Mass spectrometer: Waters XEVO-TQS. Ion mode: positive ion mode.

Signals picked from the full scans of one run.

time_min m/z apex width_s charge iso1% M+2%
1.61 86.996 1.0e7 37 - - -
1.61 131.440 9.3e6 12 - - -
1.61 86.804 8.4e6 47 - - -
1.61 128.046 6.8e6 24 - - -
1.61 127.854 6.0e6 53 - - -
1.61 126.381 5.9e6 29 - - -
1.61 86.612 5.9e6 53 - - -
1.61 84.754 5.8e6 41 - - -
1.61 85.203 5.8e6 41 - - -
1.61 113.893 5.4e6 31 - - -
1.61 84.690 5.2e6 57 - - -
1.61 86.548 4.6e6 63 - - -
1.61 143.223 3.7e6 22 - - -
1.61 149.563 2.9e6 31 - - -
1.61 114.405 2.8e6 29 - - -
1.61 148.859 2.6e6 14 - - -
1.65 130.864 2.6e7 18 - - -
1.65 130.928 2.5e7 18 - - -
1.65 130.992 2.4e7 20 - - -
1.65 130.800 2.4e7 18 - - -
1.65 131.120 2.3e7 22 - - -
1.65 131.056 2.3e7 22 - - -
1.65 130.672 1.9e7 20 - - -
1.65 130.736 1.8e7 20 - - -
1.65 130.608 1.5e7 20 - - -
1.65 130.543 1.4e7 67 - - -
1.65 283.075 9.9e6 8 - - -
1.65 282.819 9.5e6 8 - - -
1.65 282.691 8.7e6 8 - - -
1.65 283.011 8.6e6 8 - - -
1.65 282.755 8.5e6 6 - - -
1.65 194.837 6.1e6 16 - - -
1.65 194.709 6.1e6 20 - - -
1.65 195.349 6.1e6 18 - - -
1.65 86.227 3.3e6 18 - - -
1.65 98.139 3.0e6 37 - - -
1.68 282.947 1.0e7 14 - - -
1.68 282.883 9.5e6 10 - - -
1.68 283.139 9.2e6 8 - - -
1.68 126.189 9.0e6 29 - - -
1.68 195.029 8.4e6 16 - - -
1.68 195.221 7.7e6 12 - - -
1.68 195.093 6.8e6 18 - - -
1.68 195.157 6.6e6 16 - - -
1.68 194.901 6.4e6 14 - - -
1.68 195.285 6.4e6 16 - - -
1.68 126.061 6.2e6 18 - - -
1.68 194.965 5.6e6 22 - - -
1.68 128.302 5.6e6 53 - - -
1.68 194.645 5.5e6 16 - - -
1.68 125.676 5.0e6 37 - - -
1.68 140.085 3.8e6 53 - - -
1.68 194.581 3.8e6 12 - - -
1.68 181.966 3.7e6 16 - - -
1.68 142.135 3.6e6 33 - - -
1.68 195.413 3.5e6 22 - - -
1.68 280.386 3.2e6 57 - - -
1.68 237.932 2.8e6 16 - - -
1.68 140.149 2.8e6 31 - - -
1.68 100.573 2.3e6 18 - - -
1.72 125.805 9.0e6 33 - - -
1.72 125.740 6.9e6 37 - - -
1.72 126.253 6.8e6 43 - - -
1.72 126.125 6.6e6 29 - - -
1.72 194.773 6.2e6 12 - - -
1.72 84.882 5.8e6 33 - - -
1.72 84.946 5.5e6 53 - - -
1.72 125.612 5.5e6 65 - - -
1.72 114.213 5.4e6 43 - - -
1.72 113.957 5.4e6 43 - - -
1.72 84.818 5.2e6 77 - - -
1.72 327.768 4.4e6 16 - - -
1.72 327.704 4.3e6 16 - - -
1.72 85.331 4.1e6 63 - - -
1.72 101.085 3.7e6 131 - - -
1.72 327.960 3.4e6 16 - - -
1.72 179.148 3.1e6 20 - - -
1.72 252.147 2.4e6 22 - - -
1.72 148.923 2.3e6 29 - - -
1.75 111.011 1.3e7 31 - - -
1.75 110.691 1.2e7 16 - - -
1.75 111.139 1.2e7 43 - - -
1.75 111.331 1.2e7 35 - - -
1.75 110.627 1.1e7 24 - - -
1.75 111.396 1.0e7 35 - - -
1.75 110.563 1.0e7 12 - - -
1.75 84.626 6.6e6 18 - - -
1.75 85.075 6.4e6 39 - - -
1.75 85.267 5.1e6 73 - - -
1.75 85.139 4.9e6 80 - - -
1.75 149.755 4.6e6 57 - - -
1.75 110.499 4.3e6 14 - - -
1.75 328.152 4.0e6 20 - - -
1.75 127.085 3.5e6 39 - - -
1.75 114.341 3.5e6 43 - - -
1.75 156.095 3.4e6 16 - - -
1.75 97.242 3.1e6 39 - - -
1.75 194.517 3.1e6 12 - - -
1.75 127.213 2.8e6 20 - - -
1.75 83.153 2.4e6 14 - - -
1.78 86.676 7.4e6 27 - - -
1.78 149.819 5.0e6 92 - - -
1.78 150.267 4.9e6 67 - - -
1.78 149.691 4.4e6 92 - - -
1.78 328.088 3.9e6 18 - - -
1.78 182.158 3.6e6 100 - - -
1.78 328.280 3.0e6 10 - - -
1.78 140.213 2.9e6 18 - - -
1.78 98.075 2.6e6 82 - - -
1.82 344.031 1.9e7 6 - - -
1.82 327.192 1.5e7 6 - - -
1.82 87.124 1.2e7 18 - - -
1.82 87.060 1.1e7 24 - - -
1.82 86.932 1.1e7 43 - - -
1.82 327.448 1.0e7 12 - - -
1.82 327.512 9.8e6 14 - - -
1.82 86.740 9.2e6 31 - - -
1.82 86.868 8.8e6 35 - - -
1.82 87.316 7.6e6 27 - - -
1.82 327.576 7.6e6 14 - - -
1.82 87.252 7.1e6 41 - - -
1.82 125.869 6.4e6 31 - - -
1.82 127.662 5.8e6 43 - - -
1.82 127.598 5.6e6 27 - - -
1.82 327.640 4.8e6 14 - - -
1.82 101.021 4.8e6 41 - - -
1.82 327.832 4.8e6 18 - - -
1.82 128.494 4.5e6 45 - - -
1.82 117.800 4.0e6 53 - - -
1.82 328.216 3.1e6 20 - - -
1.82 168.838 3.1e6 35 - - -
1.82 87.572 3.0e6 12 - - -
1.82 221.668 3.0e6 108 - - -
1.82 236.267 2.8e6 10 - - -
1.82 141.942 2.3e6 16 - - -
1.85 125.933 7.6e6 37 - - -
1.85 125.997 7.2e6 35 - - -
1.85 126.317 6.3e6 45 - - -
1.85 328.024 4.4e6 14 - - -
1.85 112.676 4.3e6 63 - - -
1.85 126.445 3.2e6 14 - - -
1.89 130.479 7.1e6 53 - - -
1.89 113.253 5.6e6 80 - - -
1.89 112.804 5.4e6 37 - - -
1.89 101.277 4.1e6 75 - - -
1.89 154.302 3.7e6 20 - - -
1.89 113.381 3.5e6 29 - - -
1.89 83.089 3.3e6 18 - - -
1.89 182.030 2.8e6 35 - - -
1.89 147.706 2.7e6 27 - - -
1.92 130.608 1.7e7 14 - - -
1.92 131.504 5.3e6 24 - - -
1.92 171.016 5.1e6 82 - - -
1.92 221.091 4.0e6 31 - - -
1.95 111.203 1.5e7 20 - - -
1.95 111.075 1.2e7 18 - - -
1.95 111.267 1.2e7 29 - - -
1.95 112.100 1.0e7 27 - - -
1.95 112.740 4.4e6 69 - - -
1.95 112.420 3.4e6 18 - - -
1.95 156.031 3.0e6 20 - - -
1.95 139.189 3.0e6 16 - - -
1.95 108.642 2.6e6 24 - - -
1.95 124.011 2.4e6 8 - - -
1.95 253.108 2.3e6 16 - - -
1.95 139.061 2.3e6 24 - - -
1.99 192.148 7.1e7 6 - - -
1.99 192.212 7.1e7 8 - - -
1.99 192.083 6.8e7 6 - - -
1.99 192.276 6.5e7 6 - - -
1.99 191.827 5.8e7 8 - - -
1.99 173.961 1.1e7 6 - - -
1.99 174.281 1.0e7 16 - - -
1.99 174.025 1.0e7 10 - - -
1.99 173.705 9.8e6 14 - - -
1.99 173.833 9.6e6 10 - - -
1.99 174.153 9.1e6 12 - - -
1.99 127.726 7.4e6 41 - - -
1.99 173.769 7.3e6 16 - - -
1.99 127.790 6.5e6 63 - - -
1.99 193.812 4.8e6 67 - - -
1.99 194.389 4.1e6 47 - - -
1.99 193.620 3.3e6 10 - - -
1.99 145.913 2.6e6 12 - - -
1.99 181.966 2.4e6 14 - - -
1.99 198.999 2.1e6 18 - - -
2.02 111.844 6.0e6 29 - - -
2.02 111.524 5.8e6 14 - - -
2.02 85.010 5.1e6 67 - - -
2.02 193.941 4.6e6 73 - - -
2.02 221.219 4.5e6 35 - - -
2.02 140.021 3.5e6 29 - - -
2.02 139.957 3.1e6 14 - - -
2.02 138.676 2.2e6 16 - - -
2.06 110.819 1.5e7 45 - - -
2.06 110.883 1.2e7 37 - - -
2.06 110.947 1.2e7 37 - - -
2.06 111.780 7.1e6 35 - - -
2.06 113.061 6.1e6 39 - - -
2.06 111.652 5.8e6 37 - - -
2.06 112.868 5.4e6 120 - - -
2.06 153.149 4.3e6 12 - - -
2.06 149.627 3.7e6 94 - - -
2.06 293.128 3.1e6 57 - - -
2.06 133.809 2.6e6 14 - - -
2.09 128.366 5.2e6 49 - - -
2.09 171.400 4.3e6 96 - - -
2.09 172.040 4.1e6 16 - - -
2.09 223.140 3.6e6 59 - - -
2.09 129.263 3.2e6 75 - - -
2.09 138.997 2.8e6 22 - - -
2.09 222.692 2.1e6 14 - - -
2.12 128.430 5.6e6 33 - - -
2.12 233.898 4.3e6 45 - - -
2.12 194.773 3.2e6 22 - - -
2.12 236.331 2.8e6 33 - - -
2.16 151.036 6.3e6 16 - - -
2.16 146.361 4.5e6 47 - - -
2.16 151.164 4.3e6 20 - - -
2.16 220.771 3.7e6 139 - - -
2.16 150.844 3.2e6 10 - - -
2.16 222.436 3.2e6 94 - - -
2.16 223.268 3.0e6 29 - - -
2.16 150.780 2.8e6 18 - - -
2.16 146.041 2.6e6 71 - - -
2.19 149.243 9.0e6 10 - - -
2.19 148.987 9.0e6 14 - - -
2.19 148.923 8.3e6 12 - - -
2.19 148.794 8.1e6 12 - - -
2.19 148.859 7.6e6 12 - - -
2.19 148.666 7.6e6 12 - - -
2.19 148.538 7.6e6 8 - - -
2.19 149.051 7.5e6 16 - - -
2.19 149.179 7.2e6 16 - - -
2.19 149.115 7.2e6 10 - - -
2.19 148.730 6.5e6 10 - - -
2.19 148.602 6.5e6 12 - - -
2.19 149.307 6.0e6 16 - - -
2.19 236.267 3.9e6 98 - - -
2.19 100.893 3.6e6 143 - - -
2.19 236.203 3.5e6 133 - - -
2.19 84.626 3.4e6 16 - - -
2.19 128.558 3.4e6 16 - - -
2.19 222.948 3.3e6 84 - - -
2.19 114.341 3.2e6 45 - - -
2.19 235.371 2.8e6 47 - - -
2.23 220.643 3.3e6 82 - - -
2.23 179.020 3.2e6 41 - - -
2.23 145.849 2.9e6 37 - - -
2.23 238.829 2.3e6 22 - - -
2.26 192.019 1.4e7 12 - - -
2.26 192.148 1.2e7 12 - - -
2.26 160.898 5.7e6 39 - - -
2.26 129.199 3.7e6 124 - - -
2.26 149.371 3.6e6 10 - - -
2.26 160.706 3.5e6 41 - - -
2.26 233.962 3.2e6 122 - - -
2.26 238.893 3.2e6 39 - - -
2.26 239.085 2.6e6 18 - - -
2.29 217.057 6.5e6 16 - - -
2.29 217.313 5.9e6 10 - - -
2.29 216.929 5.4e6 20 - - -
2.29 171.144 5.1e6 69 - - -
2.29 216.801 4.6e6 24 - - -
2.29 128.750 4.4e6 71 - - -
2.29 217.441 3.1e6 8 - - -
2.29 109.282 2.9e6 18 - - -
2.29 133.617 2.8e6 29 - - -
2.29 238.957 2.5e6 41 - - -
2.29 293.064 2.4e6 73 - - -
2.29 292.808 2.2e6 16 - - -
2.33 453.324 9.3e7 12 - - -
2.33 453.196 8.5e7 6 - - -
2.33 453.132 8.4e7 6 - - -
2.33 453.388 8.4e7 10 - - -
2.33 453.260 8.1e7 6 - - -
2.33 453.004 7.8e7 12 - - -
2.33 453.516 7.7e7 10 - - -
2.33 453.452 7.6e7 10 - - -
2.33 452.876 6.1e7 8 - - -
2.33 453.645 4.8e7 10 - - -
2.33 453.965 2.7e7 12 - - -
2.33 110.755 1.4e7 10 - - -
2.33 112.292 1.1e7 10 - - -
2.33 112.228 9.6e6 6 - - -
2.33 112.164 8.5e6 41 - - -
2.33 112.036 8.2e6 6 - - -
2.33 111.972 7.8e6 10 - - -
2.33 111.908 7.7e6 6 - - -
2.33 217.185 7.5e6 12 - - -
2.33 112.356 7.5e6 37 - - -
2.33 217.249 7.2e6 14 - - -
2.33 216.993 6.5e6 14 - - -
2.33 217.121 6.1e6 10 - - -
2.33 113.189 6.1e6 29 - - -
2.33 216.865 5.0e6 24 - - -
2.33 216.673 4.9e6 16 - - -
2.33 216.737 3.9e6 24 - - -
2.33 217.377 3.7e6 29 - - -
2.33 113.381 3.5e6 37 - - -
2.33 233.770 3.1e6 84 - - -
2.33 233.706 3.1e6 61 - - -
2.33 234.218 2.6e6 29 - - -
2.33 108.898 2.3e6 14 - - -
2.36 177.163 3.1e6 102 - - -
2.36 176.779 2.9e6 24 - - -
2.36 194.453 2.9e6 27 - - -
2.36 128.622 2.8e6 39 - - -
2.36 238.765 2.4e6 10 - - -
2.36 145.657 2.4e6 16 - - -
2.36 137.908 1.9e6 18 - - -
2.40 126.317 3.7e6 16 - - -
2.40 138.997 2.9e6 16 - - -
2.40 113.765 2.9e6 41 - - -
2.40 145.721 2.8e6 43 - - -
2.40 145.785 2.6e6 29 - - -
2.40 222.500 2.5e6 39 - - -
2.40 145.913 2.3e6 18 - - -
2.43 130.095 4.6e6 12 - - -
2.43 130.351 4.3e6 16 - - -
2.43 130.287 4.1e6 24 - - -
2.43 176.971 4.0e6 35 - - -
2.43 129.903 4.0e6 49 - - -
2.43 130.479 3.8e6 12 - - -
2.43 130.415 3.7e6 8 - - -
2.43 235.435 3.6e6 31 - - -
2.43 235.563 3.2e6 69 - - -
2.43 129.711 3.1e6 18 - - -
2.43 121.834 2.8e6 16 - - -
2.43 138.869 2.6e6 22 - - -
2.43 178.892 2.4e6 10 - - -
2.43 134.322 2.4e6 16 - - -
2.43 165.829 2.1e6 10 - - -
2.46 129.967 4.9e6 12 - - -
2.46 130.223 4.2e6 16 - - -
2.46 130.159 4.2e6 22 - - -
2.46 233.642 3.7e6 57 - - -
2.46 129.839 3.7e6 31 - - -
2.46 121.898 3.4e6 18 - - -
2.46 153.277 3.0e6 14 - - -
2.46 195.349 2.7e6 16 - - -
2.46 142.070 2.5e6 22 - - -
2.46 151.292 2.4e6 27 - - -
2.46 177.227 2.2e6 16 - - -
2.50 223.076 3.9e6 71 - - -
2.50 222.884 3.2e6 51 - - -
2.50 179.276 2.8e6 24 - - -
2.50 280.450 2.7e6 35 - - -
2.50 133.681 2.6e6 35 - - -
2.50 129.647 2.4e6 14 - - -
2.53 130.992 9.7e6 8 - - -
2.53 122.154 4.1e6 24 - - -
2.53 153.341 2.4e6 14 - - -
2.53 153.021 2.1e6 10 - - -
2.53 102.238 1.8e6 18 - - -
2.57 111.780 8.4e6 43 - - -
2.57 111.716 7.9e6 14 - - -
2.57 234.026 3.8e6 57 - - -
2.57 163.203 3.8e6 12 - - -
2.57 162.947 3.7e6 22 - - -
2.57 163.139 3.3e6 12 - - -
2.57 162.627 2.5e6 14 - - -
2.57 182.286 2.3e6 16 - - -
2.60 235.499 3.2e6 90 - - -
2.60 100.445 2.9e6 61 - - -
2.60 194.773 2.6e6 24 - - -
2.60 142.967 2.1e6 16 - - -
2.60 220.515 1.8e6 22 - - -
2.63 153.149 5.0e6 14 - - -
2.63 122.026 3.8e6 24 - - -
2.63 121.770 2.5e6 12 - - -
2.63 193.748 2.4e6 22 - - -
2.63 293.192 2.2e6 20 - - -
2.67 113.317 6.3e6 16 - - -
2.67 125.676 5.1e6 12 - - -
2.67 223.909 3.7e6 128 - - -
2.67 223.717 3.6e6 100 - - -
2.67 118.248 3.5e6 22 - - -
2.67 150.395 3.2e6 63 - - -
2.67 199.255 2.7e6 24 - - -
2.67 194.645 2.3e6 24 - - -
2.67 281.218 2.2e6 20 - - -
2.67 142.199 1.7e6 14 - - -
2.70 234.154 3.2e6 47 - - -
2.70 68.551 2.8e6 33 - - -
2.70 179.084 2.1e6 14 - - -
2.70 222.628 1.9e6 24 - - -
2.74 220.963 3.4e6 108 - - -
2.74 295.689 3.2e6 20 - - -
2.74 85.203 2.4e6 18 - - -
2.74 295.817 2.2e6 31 - - -
2.74 181.774 2.0e6 22 - - -
2.77 110.755 1.2e7 16 - - -
2.77 182.222 2.6e6 45 - - -
2.77 129.263 2.6e6 18 - - -
2.77 138.933 2.5e6 20 - - -
2.77 233.578 2.5e6 37 - - -
2.77 176.843 2.5e6 49 - - -
2.77 223.589 2.2e6 16 - - -
2.77 176.907 1.9e6 12 - - -
